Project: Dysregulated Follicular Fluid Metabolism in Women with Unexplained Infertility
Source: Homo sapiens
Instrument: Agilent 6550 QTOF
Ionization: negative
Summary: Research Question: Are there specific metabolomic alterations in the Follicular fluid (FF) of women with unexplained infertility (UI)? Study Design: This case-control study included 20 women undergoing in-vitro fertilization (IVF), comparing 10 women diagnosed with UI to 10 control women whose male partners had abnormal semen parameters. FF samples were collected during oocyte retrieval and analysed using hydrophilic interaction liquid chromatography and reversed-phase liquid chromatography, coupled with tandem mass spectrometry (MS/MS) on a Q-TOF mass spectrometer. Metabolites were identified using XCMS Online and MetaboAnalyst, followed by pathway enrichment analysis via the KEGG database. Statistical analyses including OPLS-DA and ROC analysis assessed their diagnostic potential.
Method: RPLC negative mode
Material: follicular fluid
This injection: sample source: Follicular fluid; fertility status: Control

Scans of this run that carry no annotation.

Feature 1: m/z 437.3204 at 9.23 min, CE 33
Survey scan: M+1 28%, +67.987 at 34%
Peak m/z,Int.
215.1603,1.00
419.3116,0.53
140.0067,0.44
113.0951,0.40
375.3203,0.37
169.1547,0.33
171.1001,0.31
393.3326,0.30
141.1249,0.29
421.3263,0.26
401.2965,0.24
395.3440,0.23
321.2379,0.22
377.3373,0.22
377.2397,0.19
197.1509,0.19
269.2092,0.18
169.1198,0.18
141.0887,0.17
265.0459,0.17
295.2157,0.17
240.2330,0.16

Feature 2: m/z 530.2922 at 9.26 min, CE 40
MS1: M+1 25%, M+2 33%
Peak m/z,Int.
255.2289,1.00
256.2310,0.14
224.0649,0.09
168.0392,0.03
255.1900,0.03
152.9901,0.02

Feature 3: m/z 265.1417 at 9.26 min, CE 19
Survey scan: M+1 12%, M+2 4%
Peak m/z,Int.
265.1431,1.00
226.9872,0.01
140.9683,0.01
147.1133,0.01
248.9966,0.01

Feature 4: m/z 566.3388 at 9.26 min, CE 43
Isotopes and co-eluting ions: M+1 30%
Peak m/z,Int.
281.2438,1.00
282.2472,0.24
224.0654,0.06
152.9927,0.06
283.2547,0.05
168.0390,0.05

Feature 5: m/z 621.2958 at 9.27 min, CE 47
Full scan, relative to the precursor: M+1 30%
Peak m/z,Int.
305.2426,1.00
152.9921,0.92
241.0066,0.58
306.2445,0.23
283.2584,0.18
315.0416,0.07
242.0084,0.05
307.2542,0.05
284.2602,0.05
243.0149,0.05
303.2267,0.05
153.9962,0.04
154.9901,0.04
305.1990,0.04
102.9562,0.03
265.1389,0.03
228.9747,0.03
265.1767,0.03
461.9565,0.02
134.9794,0.02
189.0094,0.02
261.2529,0.02

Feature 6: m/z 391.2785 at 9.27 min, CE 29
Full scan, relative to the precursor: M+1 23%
Peak m/z,Int.
347.2863,1.00
348.2907,0.43
391.2778,0.40
349.2986,0.37
329.2803,0.35
373.2694,0.33
375.2872,0.31
171.0997,0.25
130.0849,0.24
202.9828,0.22
266.9786,0.21
123.1044,0.20
152.9911,0.20
314.9809,0.20
138.0669,0.19
263.2453,0.16
232.0090,0.15
292.9202,0.14
331.2896,0.14
376.2844,0.14
327.2652,0.14
352.9695,0.14

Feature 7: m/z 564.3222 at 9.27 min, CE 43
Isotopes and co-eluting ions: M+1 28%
Peak m/z,Int.
281.2436,1.00
282.2469,0.18
279.2277,0.13
224.0647,0.11
168.0384,0.06
152.9913,0.04
280.2314,0.03
242.0748,0.02

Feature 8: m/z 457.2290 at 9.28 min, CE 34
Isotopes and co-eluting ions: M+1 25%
Peak m/z,Int.
152.9919,1.00
315.2487,0.12
141.0872,0.07
153.9956,0.04
297.2390,0.03
171.0035,0.02
316.2533,0.02

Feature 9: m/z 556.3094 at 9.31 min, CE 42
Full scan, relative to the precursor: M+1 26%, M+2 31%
Peak m/z,Int.
281.2436,1.00
282.2457,0.19
224.0651,0.10
283.2559,0.04
168.0406,0.03
279.2275,0.03
242.0752,0.03
152.9932,0.02

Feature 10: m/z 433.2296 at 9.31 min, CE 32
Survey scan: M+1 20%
Peak m/z,Int.
152.9922,1.00
279.2271,0.04
169.1564,0.03
140.0077,0.03
196.0332,0.02

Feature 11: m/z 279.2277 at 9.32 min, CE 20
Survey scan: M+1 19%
Peak m/z,Int.
279.2308,1.00
223.1637,0.07
116.9890,0.07
260.9552,0.06
149.9008,0.05
142.9906,0.04
260.9868,0.04
240.9820,0.04
125.0082,0.03
198.9920,0.03
129.9594,0.03
139.9141,0.02
114.0655,0.02
261.2120,0.02
130.9838,0.01
194.1045,0.01
189.0101,0.01
166.9974,0.01
167.0964,0.01

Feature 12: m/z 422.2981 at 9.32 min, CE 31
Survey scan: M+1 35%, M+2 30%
Peak m/z,Int.
407.3120,1.00
145.0846,0.89
381.3304,0.83
295.2219,0.64
297.2300,0.38
379.3141,0.36
155.1057,0.33
309.2375,0.32
380.3089,0.31
307.2940,0.30
301.2835,0.29
381.2869,0.29
318.9838,0.28
164.0690,0.26
194.0865,0.25
314.9823,0.25
365.0161,0.24
225.1443,0.24
283.2582,0.24
343.2685,0.23
127.0910,0.23
297.0104,0.22

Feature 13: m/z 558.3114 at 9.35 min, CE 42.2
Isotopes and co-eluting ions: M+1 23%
Peak m/z,Int.
281.2438,1.00
283.2586,0.58
282.2465,0.21
224.0646,0.15
284.2639,0.12
152.9910,0.07
168.0373,0.05
242.0768,0.05
225.0665,0.04
281.1794,0.02

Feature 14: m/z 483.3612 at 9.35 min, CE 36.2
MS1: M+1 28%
Peak m/z,Int.
315.2486,1.00
152.9919,0.43
255.2275,0.41
297.2363,0.37
483.3600,0.29
141.1254,0.27
256.2313,0.25
465.3484,0.24
185.1115,0.23
439.3735,0.22
123.1137,0.19
279.2268,0.18
127.1098,0.17
169.1168,0.15
316.2538,0.15
298.2393,0.15
313.2298,0.14
257.2345,0.13
157.1184,0.11
155.1042,0.11
440.3752,0.11
167.1014,0.10

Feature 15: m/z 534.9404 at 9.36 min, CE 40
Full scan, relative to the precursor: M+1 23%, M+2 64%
Peak m/z,Int.
126.9007,1.00
534.9410,0.21
253.2100,0.16
489.9205,0.11
218.9279,0.10
491.9213,0.09
255.2288,0.09
453.9422,0.08
113.0934,0.07
315.0017,0.06
317.0007,0.05
256.2292,0.05
224.0611,0.05
518.3746,0.05
152.9886,0.04
181.1209,0.04
517.3797,0.04
519.9330,0.04
388.9799,0.04
455.9296,0.04
258.2395,0.04
519.3992,0.04

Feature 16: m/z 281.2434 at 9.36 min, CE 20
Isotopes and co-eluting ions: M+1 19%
Peak m/z,Int.
281.2431,1.00
127.9886,0.06
266.9594,0.05
134.9871,0.04
116.9738,0.03
192.9722,0.03
260.9869,0.03
268.9334,0.03
244.9670,0.02
260.9734,0.02
108.9808,0.02
164.9876,0.02
242.9831,0.02
166.9884,0.02
145.0595,0.01
150.1952,0.01
263.9994,0.01
225.2226,0.01
233.0176,0.01
196.9882,0.01

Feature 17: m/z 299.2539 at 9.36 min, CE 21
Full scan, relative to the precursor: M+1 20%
Peak m/z,Int.
253.2478,1.00
299.2513,0.72
254.2530,0.50
185.0038,0.39
110.9977,0.32
282.9915,0.30
186.0081,0.23
238.9872,0.23
283.0114,0.22
260.9869,0.20
232.9938,0.20
132.9848,0.18
216.9804,0.18
256.0858,0.18
135.9732,0.17
240.9993,0.17
280.9679,0.16
162.9944,0.15
195.0042,0.14
173.1103,0.14
235.9663,0.14
266.9498,0.14

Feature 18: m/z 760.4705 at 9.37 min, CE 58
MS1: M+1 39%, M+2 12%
Peak m/z,Int.
265.1427,1.00
266.1470,0.16
267.1415,0.07
325.1805,0.03
150.0421,0.02

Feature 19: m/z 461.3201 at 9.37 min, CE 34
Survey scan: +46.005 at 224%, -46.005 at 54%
Peak m/z,Int.
419.3472,1.00
113.0944,0.76
181.1199,0.54
420.3471,0.40
347.2513,0.37
140.0079,0.36
224.0654,0.36
239.2331,0.30
168.0395,0.29
445.3263,0.27
417.3322,0.23
401.3363,0.22
196.0355,0.21
349.2715,0.21
319.2604,0.19
171.0993,0.19
402.3351,0.18
447.3371,0.18
333.2361,0.16
446.3290,0.16
279.2293,0.16
127.1091,0.15

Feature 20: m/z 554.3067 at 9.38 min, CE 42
Peak m/z,Int.
281.2436,1.00
279.2281,0.16
282.2460,0.16
224.0643,0.11
269.2437,0.08
283.2585,0.05
168.0383,0.05
152.9918,0.04
280.2319,0.04
242.0755,0.02

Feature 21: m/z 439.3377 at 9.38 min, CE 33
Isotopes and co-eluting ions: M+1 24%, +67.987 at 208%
Peak m/z,Int.
421.3232,1.00
405.3278,0.93
160.8374,0.83
423.3383,0.81
395.3451,0.71
169.1585,0.55
215.1614,0.48
159.0973,0.48
361.3424,0.45
422.3285,0.42
397.3615,0.40
141.0884,0.39
297.2354,0.37
377.3366,0.35
279.2241,0.33
281.2442,0.32
396.3460,0.32
323.2469,0.31
295.2250,0.30
129.0896,0.30
424.3412,0.29
152.9906,0.27

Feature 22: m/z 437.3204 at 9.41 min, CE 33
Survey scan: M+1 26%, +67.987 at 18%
Peak m/z,Int.
215.1600,1.00
169.1554,0.42
421.3221,0.30
159.0975,0.27
141.1273,0.21
170.1592,0.20
141.0888,0.19
422.3236,0.18
395.3500,0.16
213.1413,0.16
179.1404,0.15
197.1517,0.14
419.3130,0.14
160.8375,0.14
295.2222,0.13
297.2386,0.13
216.1614,0.11
323.2495,0.10
403.3052,0.10
279.2263,0.09
223.1528,0.09
157.0790,0.09

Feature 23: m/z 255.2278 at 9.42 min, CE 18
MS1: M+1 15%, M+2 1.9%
Peak m/z,Int.
255.2277,1.00
170.9597,0.07
237.2140,0.05
157.0265,0.05
184.9789,0.05
216.9853,0.05
199.8344,0.04
236.9917,0.04
208.9974,0.03
194.9839,0.03
145.0008,0.02
155.0121,0.02
235.9877,0.01

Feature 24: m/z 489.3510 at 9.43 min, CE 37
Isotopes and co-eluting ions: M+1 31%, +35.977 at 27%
Peak m/z,Int.
168.0389,1.00
403.2555,0.93
471.3387,0.58
489.3460,0.54
113.0929,0.34
373.2695,0.31
167.1026,0.29
474.3591,0.26
374.2684,0.24
445.3568,0.24
473.3484,0.22
375.2821,0.22
428.3477,0.18
181.1184,0.17
410.3437,0.17
456.3678,0.17
429.2035,0.17
152.9919,0.16
346.2831,0.15
183.0969,0.15
180.0028,0.15
455.3582,0.14

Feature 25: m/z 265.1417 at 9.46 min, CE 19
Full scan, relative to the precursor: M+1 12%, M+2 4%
Peak m/z,Int.
265.1436,1.00
265.0992,0.03
265.2059,0.01
264.9511,0.01

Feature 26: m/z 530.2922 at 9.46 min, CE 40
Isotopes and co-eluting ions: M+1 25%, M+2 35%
Peak m/z,Int.
255.2287,1.00
256.2315,0.12
224.0653,0.10
168.0380,0.04
152.9902,0.04

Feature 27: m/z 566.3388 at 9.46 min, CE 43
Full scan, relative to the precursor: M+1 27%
Peak m/z,Int.
281.2429,1.00
283.2593,0.79
282.2473,0.31
284.2605,0.23
152.9924,0.16
224.0634,0.14
168.0391,0.07
228.9798,0.03
242.0737,0.02
265.2515,0.02

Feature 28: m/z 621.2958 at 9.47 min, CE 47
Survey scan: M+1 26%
Peak m/z,Int.
152.9920,1.00
305.2439,0.62
241.0078,0.41
283.2585,0.34
306.2475,0.23
307.2597,0.08
338.1056,0.05
308.2639,0.05
259.0170,0.05
102.9528,0.05
315.0417,0.04
284.2646,0.04
305.1967,0.03
266.1446,0.03
285.2710,0.03
256.2332,0.03
349.9738,0.03
339.1172,0.02
211.0334,0.02
302.0242,0.02
265.1436,0.02
222.9506,0.02

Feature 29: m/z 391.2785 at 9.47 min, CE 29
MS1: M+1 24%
Peak m/z,Int.
347.2890,1.00
130.0841,0.89
391.2752,0.34
331.2938,0.28
349.2990,0.23
348.2925,0.18
375.2768,0.18
276.2387,0.13
325.1788,0.12
116.0651,0.11
350.3020,0.10
158.0274,0.10
255.2259,0.10
109.0645,0.09
170.0677,0.09
152.9904,0.09
192.9820,0.09
130.0555,0.09
373.2667,0.08
349.2325,0.08
328.9785,0.08
233.2136,0.08

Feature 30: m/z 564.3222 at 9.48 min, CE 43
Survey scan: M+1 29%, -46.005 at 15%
Peak m/z,Int.
281.2433,1.00
283.2586,0.24
282.2470,0.18
279.2272,0.16
224.0650,0.15
168.0390,0.05
280.2301,0.05
152.9912,0.04
242.0740,0.04

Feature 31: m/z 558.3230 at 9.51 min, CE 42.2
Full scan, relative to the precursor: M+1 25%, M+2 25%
Peak m/z,Int.
283.2595,1.00
284.2621,0.32
281.2437,0.19
168.0388,0.08
224.0654,0.07
282.2445,0.04
242.0741,0.03

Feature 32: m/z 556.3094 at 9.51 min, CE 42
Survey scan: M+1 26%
Peak m/z,Int.
283.2595,1.00
281.2441,0.93
282.2464,0.21
224.0645,0.18
284.2622,0.17
168.0401,0.07
152.9913,0.06
242.0764,0.04
279.2245,0.03

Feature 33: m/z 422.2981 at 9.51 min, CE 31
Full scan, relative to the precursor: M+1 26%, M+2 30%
Peak m/z,Int.
145.0829,1.00
407.3055,0.28
211.2033,0.26
190.0599,0.25
325.1739,0.22
185.1119,0.21
127.1142,0.20
379.3077,0.20
334.9666,0.18
205.1539,0.17
295.2188,0.17
186.9780,0.17
171.0990,0.16
159.0971,0.16
143.0709,0.16
127.0564,0.15
140.0006,0.15
142.9865,0.15
333.2912,0.15
177.9341,0.14
379.3465,0.14
361.0094,0.13

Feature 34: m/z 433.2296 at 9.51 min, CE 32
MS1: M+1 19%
Peak m/z,Int.
152.9919,1.00
153.9958,0.06
150.9767,0.04
279.2267,0.03
171.0029,0.02

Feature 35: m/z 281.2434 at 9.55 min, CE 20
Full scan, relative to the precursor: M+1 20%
Peak m/z,Int.
281.2435,1.00
162.9951,0.05
263.0039,0.03
116.9930,0.03
253.9861,0.02
234.9724,0.02
204.9897,0.02
117.0568,0.01
216.9599,0.01
220.9892,0.01
197.0092,0.01
260.9873,0.01
127.1684,0.01
239.2282,0.01
212.9987,0.01

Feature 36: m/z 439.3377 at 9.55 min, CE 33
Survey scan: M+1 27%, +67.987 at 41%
Peak m/z,Int.
215.1602,1.00
171.0995,0.62
160.8380,0.61
159.0992,0.58
421.3275,0.55
113.0925,0.55
141.0894,0.54
297.2348,0.52
279.2265,0.50
423.3415,0.45
157.0838,0.43
185.1129,0.42
439.3324,0.42
422.3278,0.32
377.3313,0.29
269.2013,0.28
395.3448,0.28
171.1348,0.27
197.1499,0.24
405.3293,0.23
251.1934,0.23
243.1931,0.23

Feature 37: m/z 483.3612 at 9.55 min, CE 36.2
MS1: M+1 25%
Peak m/z,Int.
315.2478,1.00
297.2370,0.37
313.2308,0.31
169.1200,0.24
152.9931,0.22
187.1281,0.19
279.2239,0.18
316.2469,0.17
439.3726,0.17
171.0987,0.16
255.2278,0.16
185.1143,0.15
201.1073,0.14
298.2429,0.13
127.1094,0.12
483.3574,0.12
141.1245,0.12
295.2225,0.10
123.1128,0.08
111.0778,0.08
421.3591,0.08
171.1348,0.08

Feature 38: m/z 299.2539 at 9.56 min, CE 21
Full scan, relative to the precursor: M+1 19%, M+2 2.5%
Peak m/z,Int.
253.2482,1.00
299.2528,0.30
254.2533,0.26
251.2312,0.12
254.9782,0.11
186.0024,0.10
232.9648,0.09
259.2393,0.08
116.9928,0.07
119.0436,0.06
283.0581,0.06
232.0036,0.05
234.9923,0.05
151.9828,0.05
173.1136,0.05
281.2395,0.04
239.2322,0.04
253.2040,0.04
284.9855,0.04
241.9841,0.03
109.9718,0.03
144.9798,0.03

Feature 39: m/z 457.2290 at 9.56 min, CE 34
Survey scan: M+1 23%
Peak m/z,Int.
152.9918,1.00
315.2465,0.13
141.1249,0.03
141.0886,0.03
297.2391,0.03
159.0945,0.03
153.9953,0.02
316.2561,0.02

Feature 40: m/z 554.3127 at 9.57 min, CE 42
Peak m/z,Int.
281.2435,1.00
283.2594,0.87
279.2270,0.29
224.0644,0.25
282.2466,0.20
269.2426,0.17
168.0393,0.10
152.9917,0.08
280.2292,0.07
242.0746,0.05
270.2451,0.02

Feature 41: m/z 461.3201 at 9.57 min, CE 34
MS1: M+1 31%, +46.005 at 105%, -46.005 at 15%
Peak m/z,Int.
419.3459,1.00
241.1752,0.90
113.0937,0.51
445.3275,0.47
447.3386,0.44
420.3507,0.42
196.0322,0.40
140.0077,0.34
279.2278,0.34
223.1640,0.32
101.0213,0.32
349.2679,0.31
127.1094,0.29
421.3574,0.28
169.1195,0.26
401.3353,0.26
295.2226,0.26
307.2586,0.25
195.1705,0.25
152.9937,0.25
267.2641,0.24
224.0616,0.24

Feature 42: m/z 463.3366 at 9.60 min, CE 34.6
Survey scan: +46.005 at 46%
Peak m/z,Int.
421.3619,1.00
447.3418,0.79
241.1752,0.76
420.3500,0.68
349.2703,0.63
279.2261,0.57
448.3427,0.44
239.2337,0.42
422.3661,0.41
419.3476,0.40
463.3374,0.35
140.0090,0.35
113.0935,0.34
168.0388,0.34
307.2582,0.30
242.1810,0.26
196.0346,0.26
223.1668,0.24
267.2629,0.24
377.2427,0.23
295.2216,0.21
449.3587,0.20

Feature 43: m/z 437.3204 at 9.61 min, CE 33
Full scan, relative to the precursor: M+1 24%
Peak m/z,Int.
185.1132,1.00
215.1597,0.75
279.2285,0.53
159.0987,0.50
169.1560,0.42
421.3227,0.38
167.1054,0.36
297.2369,0.34
187.1286,0.32
395.3439,0.31
113.0949,0.30
197.1489,0.29
171.0981,0.27
141.1251,0.23
267.1908,0.20
377.3337,0.20
141.0896,0.18
298.2431,0.17
157.0814,0.17
422.3308,0.15
186.1156,0.15
295.2184,0.14

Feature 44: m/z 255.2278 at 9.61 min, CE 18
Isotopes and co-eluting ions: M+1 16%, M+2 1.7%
Peak m/z,Int.
255.2282,1.00
140.9948,0.08
208.9940,0.08
108.9848,0.07
192.9749,0.06
190.9893,0.04
162.0312,0.03
128.9881,0.02
238.9818,0.02
113.0960,0.02
230.9843,0.01

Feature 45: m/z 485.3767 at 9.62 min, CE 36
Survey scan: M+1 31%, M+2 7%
Peak m/z,Int.
315.2475,1.00
297.2380,0.45
316.2512,0.30
485.3790,0.25
169.1192,0.24
141.1247,0.23
187.1290,0.16
313.2281,0.14
471.3430,0.13
319.2586,0.13
467.3676,0.11
195.0988,0.11
279.2284,0.11
171.0976,0.10
113.0931,0.09
157.1209,0.09
127.1115,0.08
298.2405,0.08
143.1044,0.08
443.3369,0.07
167.1053,0.06
171.1356,0.06

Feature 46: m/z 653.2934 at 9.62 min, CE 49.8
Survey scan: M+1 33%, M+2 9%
Peak m/z,Int.
285.1207,1.00
447.1263,0.85
653.2924,0.50
267.1097,0.46
148.9994,0.35
355.1638,0.34
448.1293,0.34
286.1238,0.32
385.1689,0.29
268.1129,0.15
205.1534,0.14
265.1390,0.13
179.0079,0.12
277.1746,0.10
356.1664,0.10
408.9818,0.09
325.1748,0.08
152.9910,0.07
349.7484,0.07
266.1441,0.07
447.0582,0.07
206.1544,0.06

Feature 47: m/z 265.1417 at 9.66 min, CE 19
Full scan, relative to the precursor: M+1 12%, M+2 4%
Peak m/z,Int.
265.1424,1.00
216.9682,0.04
206.9791,0.03
112.9785,0.01

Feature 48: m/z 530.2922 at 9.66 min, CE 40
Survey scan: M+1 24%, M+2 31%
Peak m/z,Int.
255.2280,1.00
256.2300,0.15
224.0650,0.11
168.0388,0.06
307.2579,0.04
152.9935,0.02

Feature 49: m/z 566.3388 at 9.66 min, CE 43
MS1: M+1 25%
Peak m/z,Int.
283.2596,1.00
284.2625,0.19
224.0640,0.10
281.2440,0.09
168.0391,0.04
152.9924,0.03
242.0757,0.02

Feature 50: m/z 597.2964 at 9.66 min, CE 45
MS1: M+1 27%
Peak m/z,Int.
281.2439,1.00
152.9913,0.85
241.0068,0.49
283.2583,0.24
282.2468,0.22
284.2638,0.08
315.0400,0.06
281.2013,0.05
242.0087,0.05
150.9795,0.03
277.0062,0.03
297.9904,0.02
120.9886,0.02
154.9995,0.02
160.9971,0.02
597.3022,0.02
317.0501,0.02

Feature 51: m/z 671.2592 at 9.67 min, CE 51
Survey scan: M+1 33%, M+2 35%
Peak m/z,Int.
426.9052,1.00
179.0092,0.97
355.1579,0.81
193.0835,0.77
342.9591,0.76
388.9810,0.76
533.9126,0.70
265.1380,0.69
573.3242,0.69
465.0301,0.67
163.0128,0.65
402.9845,0.64
120.9884,0.59
400.9509,0.57
520.9740,0.53
267.0691,0.50
395.9818,0.49
593.0225,0.49
420.9778,0.46
304.9785,0.45
365.0401,0.45
266.9496,0.43

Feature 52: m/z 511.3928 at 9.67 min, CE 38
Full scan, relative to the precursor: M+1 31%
Peak m/z,Int.
315.2485,1.00
297.2362,0.38
316.2521,0.21
151.1444,0.20
141.1256,0.19
195.1350,0.18
511.3876,0.17
171.1355,0.16
251.1956,0.16
313.2268,0.15
215.1595,0.12
213.1431,0.12
127.1103,0.12
314.2367,0.11
224.0614,0.11
171.1013,0.11
125.0934,0.10
317.2543,0.10
493.3804,0.09
432.3079,0.09
197.1488,0.09
155.1014,0.08

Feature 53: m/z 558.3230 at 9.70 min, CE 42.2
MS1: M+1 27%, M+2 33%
Peak m/z,Int.
283.2597,1.00
284.2622,0.20
224.0655,0.12
168.0393,0.04
152.9927,0.03
225.0669,0.03
285.2657,0.02

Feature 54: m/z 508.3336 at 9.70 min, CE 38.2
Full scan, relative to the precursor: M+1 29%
Peak m/z,Int.
283.2594,1.00
284.2627,0.21
224.0644,0.08
315.2506,0.05
281.2426,0.04
168.0369,0.04
152.9903,0.04
242.0766,0.02
283.2115,0.02

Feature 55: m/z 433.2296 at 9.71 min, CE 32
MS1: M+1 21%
Peak m/z,Int.
152.9919,1.00
389.3344,0.05
171.0015,0.04
153.9955,0.03
391.3529,0.03
279.2267,0.03

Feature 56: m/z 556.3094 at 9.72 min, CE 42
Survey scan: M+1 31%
Peak m/z,Int.
283.2598,1.00
284.2626,0.19
224.0645,0.10
281.2430,0.08
168.0391,0.04
152.9922,0.03

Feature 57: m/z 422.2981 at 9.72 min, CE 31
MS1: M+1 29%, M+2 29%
Peak m/z,Int.
405.3271,1.00
404.3231,0.79
378.3355,0.63
145.0847,0.53
281.2424,0.38
361.3403,0.35
164.0639,0.34
205.1555,0.33
255.1870,0.31
267.1718,0.30
407.3303,0.29
344.9952,0.29
152.9649,0.28
314.9804,0.26
284.2667,0.25
369.2681,0.25
297.2403,0.24
212.9932,0.23
101.0009,0.23
119.0963,0.23
170.1167,0.21
386.3063,0.19

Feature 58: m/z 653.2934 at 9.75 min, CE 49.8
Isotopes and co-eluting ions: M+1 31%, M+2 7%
Peak m/z,Int.
285.1204,1.00
447.1266,0.88
385.1730,0.81
355.1638,0.80
267.1117,0.79
148.9977,0.78
653.2949,0.73
286.1259,0.39
205.1559,0.33
448.1277,0.30
268.1120,0.20
386.1704,0.19
112.9828,0.14
211.0368,0.13
179.0083,0.11
181.0096,0.11
364.9967,0.10
356.1689,0.10
385.1421,0.10
417.1252,0.10
452.9617,0.09
220.0702,0.09

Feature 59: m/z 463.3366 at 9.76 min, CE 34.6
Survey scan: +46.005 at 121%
Peak m/z,Int.
421.3577,1.00
241.1753,0.97
449.3571,0.92
419.3432,0.58
423.3727,0.47
447.3423,0.40
140.0081,0.40
297.2381,0.37
223.1645,0.37
113.0944,0.33
141.1262,0.31
295.2191,0.29
167.1039,0.29
405.3707,0.26
279.2298,0.26
267.2632,0.25
263.2331,0.23
249.1843,0.23
169.1552,0.22
101.0223,0.21
195.1359,0.21
215.1604,0.20

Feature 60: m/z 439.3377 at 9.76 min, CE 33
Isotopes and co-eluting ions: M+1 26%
Peak m/z,Int.
185.1132,1.00
159.0995,0.44
141.1245,0.41
297.2383,0.41
215.1598,0.38
187.1317,0.31
171.0984,0.27
279.2238,0.26
281.2433,0.25
439.3347,0.23
141.0873,0.22
113.0927,0.20
169.1188,0.20
421.3241,0.15
379.3512,0.15
395.3444,0.13
405.3284,0.13
377.3332,0.12
253.2136,0.12
186.1172,0.12
269.2082,0.11
111.0767,0.11

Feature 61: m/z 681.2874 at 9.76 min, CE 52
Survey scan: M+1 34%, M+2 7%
Peak m/z,Int.
148.9961,1.00
447.1296,0.72
285.1212,0.65
178.9853,0.38
383.9625,0.37
355.1618,0.36
152.9952,0.30
654.2919,0.29
427.9779,0.28
427.9493,0.27
314.1426,0.25
653.2635,0.24
385.1240,0.23
205.1593,0.23
471.9868,0.22
114.9829,0.22
308.9770,0.22
304.9721,0.22
447.1030,0.21
282.9879,0.21
653.2854,0.21
125.0965,0.20

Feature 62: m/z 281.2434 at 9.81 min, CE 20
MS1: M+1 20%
Peak m/z,Int.
281.2434,1.00
216.9864,0.19
178.9836,0.10
196.9939,0.10
219.0012,0.09
262.9867,0.07
245.0052,0.06
192.9879,0.06
179.0455,0.05
253.9767,0.05
254.0028,0.05
111.0223,0.05
241.0925,0.04
260.9701,0.04
167.0064,0.04
244.9832,0.04
214.9848,0.04
194.9909,0.03
243.0034,0.03
144.9715,0.03
143.8542,0.03
251.0425,0.03

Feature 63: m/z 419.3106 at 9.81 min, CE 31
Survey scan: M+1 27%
Peak m/z,Int.
403.3154,1.00
377.3340,0.64
405.3322,0.35
378.3397,0.34
404.3179,0.28
359.3260,0.27
375.3181,0.26
279.2253,0.25
360.3284,0.16
281.2062,0.14
419.3117,0.14
403.9196,0.13
361.3354,0.13
376.3286,0.11
111.0773,0.11
404.9174,0.10
401.2892,0.10
251.1948,0.09
349.3069,0.09
130.0844,0.09
141.0856,0.09
361.3035,0.08
